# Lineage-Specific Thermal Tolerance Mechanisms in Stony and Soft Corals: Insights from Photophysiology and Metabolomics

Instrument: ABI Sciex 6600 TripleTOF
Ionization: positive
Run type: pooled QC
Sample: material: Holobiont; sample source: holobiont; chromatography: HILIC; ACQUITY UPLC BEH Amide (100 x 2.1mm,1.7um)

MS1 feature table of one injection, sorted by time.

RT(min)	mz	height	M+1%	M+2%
0.57	773.286	8.1e6	-	-
0.57	568.214	8.0e6	-	-
0.57	558.193	8.0e6	-	-
0.57	626.255	7.5e6	38	-
0.57	514.203	7.3e6	-	-
0.57	694.242	5.8e6	-	-
0.57	624.240	3.7e6	-	-
0.58	483.197	1.6e7	-	-
0.58	524.188	1.6e7	-	-
0.58	498.208	1.4e7	-	-
0.58	725.287	1.4e7	-	-
0.58	524.264	1.1e7	-	-
0.58	584.246	1.1e7	37	-
0.58	251.179	1.1e7	-	-
0.58	583.414	1.0e7	-	-
0.58	662.257	9.0e6	48	-
0.58	649.240	8.7e6	-	-
0.58	185.044	8.7e6	-	-
0.58	279.174	8.6e6	-	-
0.58	538.203	8.4e6	-	-
0.58	428.243	7.9e6	-	-
0.58	510.172	7.4e6	-	-
0.58	282.279	7.1e6	-	-
0.58	582.405	6.5e6	-	-
0.58	225.164	6.3e6	-	-
0.58	514.291	6.3e6	-	-
0.58	582.229	6.1e6	-	-
0.58	185.081	4.7e6	-	-
0.58	268.129	3.7e6	-	-
0.58	511.251	3.6e6	-	-
0.58	183.117	3.5e6	-	-
0.59	199.060	1.4e7	-	-
0.59	273.097	1.3e7	-	-
0.59	361.139	1.3e7	-	-
0.59	586.224	1.2e7	-	-
0.59	152.034	1.1e7	-	-
0.59	171.065	1.1e7	-	-
0.59	126.055	9.3e6	-	-
0.59	198.040	9.1e6	-	-
0.59	216.087	7.9e6	-	-
